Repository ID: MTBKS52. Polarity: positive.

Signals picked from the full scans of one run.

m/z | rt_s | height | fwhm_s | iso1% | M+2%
149.957 | 740 | 5.1e0 | 7 | - | -
433.256 | 743 | 1.1e1 | 3 | - | -
113.964 | 743 | 4.6e1 | 11 | - | -
113.968 | 744 | 4.3e1 | 7 | - | -
182.971 | 745 | 3.8e1 | 6 | - | -
112.954 | 745 | 7.1e0 | 4 | - | -
523.366 | 746 | 1.3e1 | 5 | - | -
143.007 | 746 | 8.3e0 | 4 | - | -
349.304 | 746 | 8.1e0 | 4 | - | -
151.987 | 746 | 6.1e0 | 4 | - | -
145.957 | 747 | 2.2e1 | 8 | - | -
101.072 | 747 | 1.1e1 | 7 | - | -
201.012 | 747 | 1.1e1 | 4 | - | -
241.892 | 747 | 2.1e1 | 5 | - | -
125.971 | 747 | 9.6e0 | 5 | - | -
600.459 | 747 | 7.1e0 | 5 | - | -
239.895 | 747 | 6.1e0 | 3 | - | -
126.971 | 748 | 7.1e0 | 5 | - | -
113.018 | 748 | 2.6e1 | 14 | - | -
524.352 | 748 | 6.1e0 | 4 | - | -
163.982 | 748 | 6.1e0 | 3 | - | -
184.986 | 749 | 3.5e1 | 11 | - | -
223.998 | 749 | 1.2e1 | 5 | - | -
149.026 | 749 | 3.0e1 | 6 | - | -
101.011 | 749 | 9.1e0 | 6 | - | -
201.984 | 749 | 5.1e0 | 4 | - | -
154.964 | 750 | 1.1e1 | 3 | - | -
112.521 | 750 | 2.4e1 | 3 | - | -
679.421 | 750 | 9.1e0 | 5 | - | -
101.963 | 750 | 5.9e0 | 6 | - | -
102.099 | 751 | 9.1e0 | 5 | - | -
254.921 | 751 | 6.1e0 | 5 | - | -
113.967 | 751 | 4.2e1 | 19 | - | -
256.921 | 752 | 9.6e0 | 3 | - | -
178.997 | 752 | 8.1e0 | 6 | - | -
182.974 | 752 | 3.7e1 | 3 | - | -
110.973 | 752 | 6.4e0 | 5 | - | -
163.989 | 753 | 5.2e0 | 3 | - | -
142.993 | 753 | 1.5e1 | 10 | - | -
522.364 | 754 | 4.2e1 | 5 | - | -
340.363 | 754 | 2.9e1 | 4 | - | -
101.070 | 754 | 1.3e1 | 6 | - | -
138.977 | 754 | 1.3e1 | 4 | - | -
117.964 | 754 | 1.3e1 | 5 | - | -
184.990 | 755 | 4.5e1 | 7 | - | -
100.959 | 755 | 8.1e0 | 4 | - | -
155.966 | 755 | 6.1e0 | 2 | - | -
241.886 | 755 | 2.8e1 | 5 | - | -
145.961 | 755 | 2.2e1 | 11 | - | -
149.959 | 755 | 8.5e0 | 5 | - | -
284.913 | 755 | 8.2e0 | 5 | - | -
102.507 | 755 | 5.8e0 | 4 | - | -
424.368 | 756 | 9.1e0 | 4 | - | -
101.015 | 756 | 9.1e0 | 6 | - | -
223.991 | 756 | 1.7e1 | 5 | - | -
512.415 | 756 | 1.4e1 | 5 | - | -
154.971 | 757 | 2.2e1 | 4 | - | -
165.992 | 757 | 1.3e1 | 4 | - | -
313.909 | 757 | 1.2e1 | 5 | - | -
110.019 | 758 | 3.9e1 | 49 | - | -
111.979 | 758 | 1.1e1 | 5 | - | -
101.505 | 758 | 1.0e1 | 4 | - | -
102.095 | 758 | 7.1e0 | 5 | - | -
340.363 | 759 | 2.8e1 | 4 | - | -
165.987 | 759 | 1.4e1 | 3 | - | -
517.379 | 759 | 1.0e1 | 5 | - | -
163.994 | 759 | 5.1e0 | 4 | - | -
407.351 | 759 | 8.3e0 | 5 | - | -
147.964 | 759 | 6.3e0 | 8 | - | -
241.891 | 760 | 2.5e1 | 7 | - | -
149.030 | 760 | 2.2e1 | 5 | - | -
113.964 | 761 | 3.0e1 | 7 | - | -
112.519 | 761 | 2.9e1 | 4 | - | -
284.906 | 762 | 1.0e1 | 4 | - | -
141.986 | 763 | 2.7e1 | 5 | - | -
101.009 | 763 | 1.3e1 | 2 | - | -
424.364 | 763 | 1.0e1 | 4 | - | -
125.970 | 764 | 1.2e1 | 13 | - | -
179.994 | 764 | 6.1e0 | 3 | - | -
113.019 | 764 | 2.1e1 | 8 | - | -
101.070 | 764 | 1.5e1 | 4 | - | -
512.424 | 764 | 1.3e1 | 6 | - | -
140.956 | 764 | 1.1e1 | 3 | - | -
102.034 | 764 | 6.1e0 | 7 | - | -
195.994 | 764 | 6.1e0 | 7 | - | -
213.900 | 765 | 6.1e0 | 4 | - | -
469.395 | 765 | 5.1e0 | 3 | - | -
244.885 | 765 | 5.1e0 | 4 | - | -
102.091 | 765 | 1.4e1 | 2 | - | -
158.005 | 765 | 1.0e1 | 5 | - | -
128.957 | 766 | 1.7e1 | 13 | - | -
385.298 | 766 | 1.2e1 | 4 | - | -
102.507 | 766 | 6.1e0 | 3 | - | -
293.886 | 766 | 5.1e0 | 3 | - | -
429.325 | 767 | 2.8e1 | 11 | - | -
115.970 | 767 | 2.4e1 | 5 | - | -
145.952 | 768 | 2.0e1 | 5 | - | -
430.336 | 768 | 7.1e0 | 2 | - | -
182.188 | 768 | 7.1e0 | 3 | - | -
241.893 | 768 | 2.1e1 | 4 | - | -
138.977 | 768 | 1.2e1 | 3 | - | -
169.977 | 768 | 6.1e0 | 4 | - | -
110.521 | 769 | 9.1e0 | 3 | - | -
471.241 | 769 | 5.1e0 | 3 | - | -
340.363 | 770 | 3.1e1 | 6 | - | -
101.069 | 770 | 1.4e1 | 6 | - | -
163.995 | 770 | 8.1e0 | 3 | - | -
158.965 | 771 | 3.5e1 | 13 | - | -
142.993 | 771 | 1.9e1 | 4 | - | -
201.005 | 772 | 1.3e1 | 5 | - | -
139.988 | 772 | 4.6e1 | 4 | - | -
128.952 | 772 | 1.8e1 | 7 | - | -
223.990 | 772 | 1.7e1 | 7 | - | -
141.001 | 773 | 2.7e1 | 5 | - | -
138.982 | 773 | 1.2e1 | 3 | - | -
154.997 | 773 | 1.1e1 | 4 | - | -
394.360 | 773 | 7.2e0 | 4 | - | -
154.966 | 773 | 1.4e1 | 7 | - | -
178.998 | 773 | 9.1e0 | 6 | - | -
112.090 | 773 | 6.1e0 | 3 | - | -
171.153 | 774 | 5.1e0 | 5 | - | -
243.889 | 775 | 2.8e1 | 7 | - | -
429.319 | 775 | 1.5e1 | 4 | - | -
172.998 | 775 | 6.1e0 | 4 | - | -
115.967 | 776 | 2.9e1 | 37 | - | -
167.997 | 776 | 6.8e0 | 3 | - | -
140.997 | 776 | 3.0e1 | 33 | - | -
145.958 | 776 | 2.1e1 | 9 | - | -
101.508 | 776 | 1.3e1 | 3 | - | -
165.991 | 776 | 1.2e1 | 3 | - | -
491.274 | 776 | 9.1e0 | 6 | - | -
100.012 | 777 | 1.9e1 | 7 | - | -
137.969 | 777 | 1.3e1 | 18 | - | -
130.004 | 777 | 6.1e0 | 3 | - | -
113.967 | 777 | 3.4e1 | 29 | - | -
182.194 | 777 | 6.1e0 | 5 | - | -
158.006 | 778 | 1.1e1 | 11 | - | -
101.013 | 778 | 9.8e0 | 10 | - | -
112.522 | 778 | 3.0e1 | 5 | - | -
158.969 | 778 | 2.7e1 | 6 | - | -
114.015 | 778 | 1.1e1 | 3 | - | -
149.027 | 779 | 7.1e0 | 6 | - | -
224.990 | 779 | 6.1e0 | 5 | - | -
114.020 | 780 | 1.0e1 | 5 | - | -
142.990 | 780 | 1.2e1 | 3 | - | -
101.508 | 780 | 1.0e1 | 3 | - | -
102.093 | 780 | 1.0e1 | 15 | - | -
340.368 | 781 | 3.1e1 | 5 | - | -
341.273 | 781 | 1.2e1 | 5 | - | -
102.126 | 781 | 5.5e0 | 4 | - | -
112.966 | 783 | 1.3e1 | 4 | - | -
184.989 | 783 | 4.5e1 | 24 | - | -
101.077 | 783 | 1.5e1 | 4 | - | -
103.958 | 783 | 1.1e1 | 4 | - | -
114.077 | 783 | 7.1e0 | 3 | - | -
109.520 | 783 | 6.1e0 | 6 | - | -
115.967 | 784 | 3.3e1 | 18 | - | -
113.016 | 784 | 2.9e1 | 40 | - | -
223.992 | 784 | 2.4e1 | 13 | - | -
101.510 | 784 | 1.4e1 | 19 | - | -
243.891 | 785 | 2.4e1 | 5 | - | -
491.282 | 785 | 9.1e0 | 6 | - | -
138.977 | 785 | 1.3e1 | 6 | - | -
158.968 | 786 | 2.6e1 | 3 | - | -
110.517 | 786 | 5.1e0 | 7 | - | -
138.983 | 786 | 1.3e1 | 5 | - | -
128.956 | 786 | 1.1e1 | 4 | - | -
114.015 | 786 | 6.1e0 | 5 | - | -
108.964 | 787 | 5.9e0 | 7 | - | -
473.275 | 787 | 6.1e0 | 3 | - | -
241.891 | 788 | 3.6e1 | 11 | - | -
130.971 | 788 | 1.2e1 | 4 | - | -
111.977 | 788 | 1.1e1 | 4 | - | -
144.987 | 788 | 9.1e0 | 5 | - | -
509.296 | 789 | 1.8e1 | 5 | - | -
163.994 | 789 | 5.3e0 | 4 | - | -
100.014 | 789 | 1.9e1 | 5 | - | -
339.284 | 789 | 5.1e0 | 5 | - | -
141.002 | 790 | 2.9e1 | 4 | - | -
417.247 | 790 | 1.8e1 | 5 | - | -
149.028 | 790 | 9.1e0 | 3 | - | -
157.999 | 790 | 5.1e0 | 5 | - | -
100.961 | 791 | 9.9e0 | 4 | - | -
183.967 | 791 | 7.2e0 | 7 | - | -
570.456 | 791 | 5.1e0 | 2 | - | -
526.441 | 792 | 8.1e0 | 3 | - | -
158.963 | 792 | 2.7e1 | 3 | - | -
383.290 | 792 | 5.1e0 | 5 | - | -
286.917 | 793 | 7.1e0 | 5 | - | -
101.975 | 793 | 5.1e0 | 5 | - | -
140.997 | 793 | 3.3e1 | 18 | - | -
113.515 | 793 | 5.1e0 | 4 | - | -
182.972 | 794 | 3.3e1 | 5 | - | -
245.887 | 794 | 1.7e1 | 6 | - | -
213.893 | 794 | 8.1e0 | 6 | - | -
112.963 | 794 | 1.1e1 | 4 | - | -
156.999 | 795 | 1.2e1 | 4 | - | -
313.913 | 795 | 1.0e1 | 3 | - | -
130.969 | 795 | 8.1e0 | 7 | - | -
165.991 | 796 | 2.3e1 | 5 | - | -
117.964 | 796 | 1.1e1 | 7 | - | -
142.992 | 796 | 1.7e1 | 6 | - | -
102.017 | 796 | 6.1e0 | 4 | - | -
128.954 | 797 | 1.1e1 | 11 | - | -
570.497 | 797 | 6.1e0 | 4 | - | -
112.079 | 797 | 5.1e0 | 3 | - | -
183.970 | 797 | 8.1e0 | 3 | - | -
286.913 | 797 | 5.4e0 | 7 | - | -
256.920 | 798 | 1.0e1 | 3 | - | -
201.017 | 798 | 6.5e0 | 4 | - | -
531.409 | 799 | 6.1e0 | 4 | - | -
145.963 | 799 | 2.3e1 | 3 | - | -
313.908 | 799 | 1.3e1 | 4 | - | -
418.249 | 799 | 9.1e0 | 3 | - | -
125.972 | 800 | 1.3e1 | 9 | - | -
102.512 | 800 | 6.1e0 | 3 | - | -
154.971 | 801 | 2.3e1 | 3 | - | -
114.017 | 801 | 7.1e0 | 4 | - | -
113.019 | 802 | 2.5e1 | 14 | - | -
124.966 | 802 | 6.1e0 | 5 | - | -
492.185 | 802 | 5.1e0 | 3 | - | -
156.994 | 804 | 1.2e1 | 10 | - | -
417.252 | 804 | 2.6e1 | 11 | - | -
182.971 | 805 | 4.1e1 | 8 | - | -
117.964 | 805 | 1.2e1 | 6 | - | -
138.980 | 805 | 1.1e1 | 6 | - | -
113.519 | 805 | 7.1e0 | 3 | - | -
109.518 | 805 | 5.1e0 | 5 | - | -
224.995 | 805 | 5.1e0 | 9 | - | -
140.998 | 806 | 3.1e1 | 17 | - | -
137.967 | 806 | 1.2e1 | 16 | - | -
243.889 | 807 | 3.3e1 | 4 | - | -
215.893 | 807 | 5.1e0 | 3 | - | -
223.993 | 808 | 2.5e1 | 5 | - | -
140.963 | 808 | 1.1e1 | 4 | - | -
151.982 | 808 | 5.1e0 | 6 | - | -
447.259 | 809 | 3.1e1 | 2 | - | -
112.080 | 809 | 9.1e0 | 9 | - | -
160.979 | 809 | 7.1e0 | 5 | - | -
337.276 | 809 | 4.5e1 | 6 | - | -
241.895 | 809 | 2.3e1 | 5 | - | -
113.970 | 810 | 1.9e1 | 5 | - | -
108.024 | 810 | 5.1e0 | 6 | - | -
115.967 | 811 | 3.0e1 | 20 | - | -
100.013 | 811 | 2.1e1 | 14 | - | -
158.964 | 811 | 2.1e1 | 5 | - | -
125.968 | 811 | 1.1e1 | 4 | - | -
102.507 | 811 | 9.1e0 | 4 | - | -
111.119 | 811 | 8.4e0 | 5 | - | -
114.071 | 811 | 7.1e0 | 5 | - | -
291.617 | 811 | 7.1e0 | 4 | - | -
243.893 | 812 | 3.9e1 | 6 | - | -
270.599 | 812 | 9.1e0 | 4 | - | -
149.023 | 812 | 7.3e0 | 6 | - | -
101.973 | 812 | 5.7e0 | 4 | - | -
102.035 | 812 | 5.1e0 | 4 | - | -
270.100 | 813 | 3.1e1 | 9 | - | -
271.101 | 813 | 1.6e1 | 6 | - | -
110.518 | 813 | 5.1e0 | 3 | - | -
543.188 | 814 | 1.0e1 | 6 | - | -
140.963 | 814 | 9.2e0 | 4 | - | -
130.964 | 814 | 7.1e0 | 3 | - | -
291.115 | 814 | 6.1e0 | 5 | - | -
541.188 | 814 | 1.9e1 | 5 | - | -
245.883 | 814 | 1.5e1 | 3 | - | -
337.275 | 815 | 3.1e1 | 6 | - | -
241.888 | 815 | 2.5e1 | 5 | - | -
284.913 | 815 | 1.7e1 | 7 | - | -
112.975 | 815 | 8.7e0 | 6 | - | -
186.978 | 816 | 2.9e1 | 6 | - | -
505.265 | 817 | 4.2e1 | 5 | - | -
102.126 | 817 | 5.1e0 | 4 | - | -
540.197 | 818 | 1.7e1 | 7 | - | -
165.991 | 818 | 1.5e1 | 5 | - | -
101.968 | 818 | 7.7e0 | 5 | - | -
112.969 | 818 | 7.1e0 | 9 | - | -
466.270 | 818 | 2.7e1 | 4 | - | -
113.967 | 818 | 2.7e1 | 12 | - | -
101.506 | 818 | 1.7e1 | 4 | - | -
138.987 | 818 | 1.3e1 | 4 | - | -
128.955 | 818 | 8.1e0 | 8 | - | -
112.517 | 819 | 2.8e1 | 9 | - | -
506.267 | 819 | 1.4e1 | 7 | - | -
102.129 | 819 | 7.1e0 | 6 | - | -
270.097 | 820 | 2.3e1 | 3 | - | -
284.915 | 820 | 2.3e1 | 6 | - | -
243.889 | 820 | 4.2e1 | 9 | - | -
580.227 | 820 | 8.1e0 | 6 | - | -
115.965 | 821 | 2.7e1 | 13 | - | -
186.984 | 821 | 2.5e1 | 5 | - | -
290.612 | 821 | 2.2e1 | 7 | - | -
438.408 | 821 | 6.1e0 | 6 | - | -
790.586 | 821 | 1.0e1 | 3 | - | -
466.267 | 822 | 2.2e1 | 4 | - | -
244.893 | 822 | 7.1e0 | 3 | - | -
142.970 | 822 | 6.7e0 | 2 | - | -
101.511 | 823 | 1.4e1 | 14 | - | -
112.087 | 823 | 7.1e0 | 8 | - | -
182.196 | 824 | 9.1e0 | 5 | - | -
100.961 | 824 | 8.1e0 | 5 | - | -
142.997 | 824 | 1.6e1 | 3 | - | -
117.963 | 824 | 1.5e1 | 11 | - | -
101.506 | 824 | 1.2e1 | 4 | - | -
491.285 | 824 | 9.4e0 | 3 | - | -
270.101 | 825 | 3.6e1 | 6 | - | -
241.888 | 825 | 3.0e1 | 11 | - | -
541.191 | 825 | 2.9e1 | 5 | - | -
245.884 | 825 | 2.2e1 | 10 | - | -
165.993 | 825 | 1.7e1 | 11 | - | -
524.384 | 825 | 1.0e1 | 3 | - | -
466.430 | 825 | 7.0e0 | 4 | - | -
509.296 | 826 | 6.1e0 | 4 | - | -
466.274 | 827 | 3.6e1 | 8 | - | -
110.019 | 827 | 2.6e1 | 23 | - | -
506.265 | 827 | 1.4e1 | 6 | - | -
790.601 | 827 | 1.0e1 | 5 | - | -
538.203 | 827 | 1.0e1 | 5 | - | -
137.972 | 827 | 7.1e0 | 6 | - | -
483.277 | 828 | 4.7e1 | 25 | - | -
101.073 | 828 | 1.7e1 | 15 | - | -
746.564 | 828 | 1.7e1 | 4 | - | -
186.984 | 828 | 3.1e1 | 4 | - | -
101.013 | 828 | 1.2e1 | 11 | - | -
101.511 | 829 | 1.4e1 | 7 | - | -
114.016 | 829 | 1.1e1 | 4 | - | -
140.955 | 829 | 8.3e0 | 7 | - | -
114.072 | 829 | 7.1e0 | 5 | - | -
703.528 | 829 | 5.1e0 | 4 | - | -
144.986 | 829 | 1.9e1 | 6 | - | -
747.580 | 829 | 9.1e0 | 4 | - | -
182.191 | 830 | 6.1e0 | 5 | - | -
182.968 | 830 | 3.4e1 | 4 | - | -
158.000 | 831 | 6.1e0 | 5 | - | -
112.520 | 831 | 3.5e1 | 21 | - | -
539.198 | 832 | 4.7e1 | 7 | - | -
125.974 | 832 | 1.2e1 | 11 | - | -
140.999 | 832 | 4.3e1 | 18 | - | -
541.192 | 832 | 3.6e1 | 6 | - | -
270.599 | 832 | 9.1e0 | 4 | - | -
145.958 | 833 | 2.3e1 | 13 | - | -
614.506 | 833 | 1.1e1 | 6 | - | -
146.981 | 833 | 6.1e0 | 3 | - | -
223.994 | 833 | 2.3e1 | 4 | - | -
142.991 | 833 | 1.5e1 | 11 | - | -
102.510 | 833 | 7.1e0 | 6 | - | -
715.189 | 833 | 5.1e0 | 5 | - | -
140.996 | 834 | 3.3e1 | 6 | - | -
746.591 | 834 | 1.2e1 | 5 | - | -
480.461 | 834 | 7.1e0 | 4 | - | -
110.521 | 834 | 6.1e0 | 5 | - | -
113.016 | 835 | 3.2e1 | 15 | - | -
291.613 | 835 | 7.1e0 | 5 | - | -
564.543 | 835 | 7.1e0 | 5 | - | -
112.093 | 835 | 6.3e0 | 4 | - | -
128.956 | 835 | 6.1e0 | 7 | - | -
142.987 | 835 | 2.1e1 | 5 | - | -
137.970 | 835 | 1.1e1 | 10 | - | -
610.651 | 835 | 6.1e0 | 5 | - | -
145.960 | 836 | 2.5e1 | 5 | - | -
101.967 | 836 | 7.1e0 | 5 | - | -
604.580 | 836 | 5.1e0 | 5 | - | -
185.993 | 837 | 8.1e0 | 5 | - | -
790.583 | 837 | 7.1e0 | 3 | - | -
634.616 | 837 | 6.1e0 | 8 | - | -
115.967 | 837 | 2.6e1 | 9 | - | -
156.994 | 837 | 1.0e1 | 5 | - | -
171.156 | 837 | 5.1e0 | 6 | - | -
312.273 | 838 | 2.4e1 | 3 | - | -
117.963 | 838 | 1.3e1 | 3 | - | -
144.987 | 838 | 1.2e1 | 4 | - | -
114.019 | 838 | 7.1e0 | 5 | - | -
293.894 | 838 | 6.1e0 | 6 | - | -
149.025 | 838 | 5.1e0 | 5 | - | -
182.967 | 839 | 3.5e1 | 5 | - | -
125.970 | 839 | 1.0e1 | 4 | - | -
124.963 | 839 | 6.1e0 | 3 | - | -
101.009 | 840 | 1.2e1 | 3 | - | -
109.521 | 840 | 6.1e0 | 5 | - | -
100.014 | 840 | 2.6e1 | 20 | - | -
658.514 | 840 | 1.6e1 | 16 | - | -
102.090 | 840 | 8.1e0 | 4 | - | -
223.989 | 841 | 2.1e1 | 4 | - | -
142.995 | 841 | 1.7e1 | 4 | - | -
378.359 | 841 | 7.1e0 | 4 | - | -
156.998 | 841 | 1.1e1 | 9 | - | -
795.536 | 841 | 9.1e0 | 4 | - | -
663.489 | 841 | 6.1e0 | 4 | - | -
112.968 | 841 | 5.1e0 | 6 | - | -
791.588 | 841 | 5.1e0 | 6 | - | -
241.887 | 842 | 2.5e1 | 6 | - | -
115.969 | 842 | 3.2e1 | 7 | - | -
114.016 | 843 | 6.3e0 | 6 | - | -
715.200 | 843 | 5.1e0 | 5 | - | -
102.508 | 843 | 5.1e0 | 5 | - | -
158.966 | 844 | 1.5e1 | 5 | - | -
487.362 | 844 | 1.2e1 | 4 | - | -
141.001 | 845 | 3.7e1 | 6 | - | -
284.917 | 845 | 2.1e1 | 4 | - | -
570.472 | 845 | 1.2e1 | 8 | - | -
408.383 | 845 | 6.1e0 | 5 | - | -
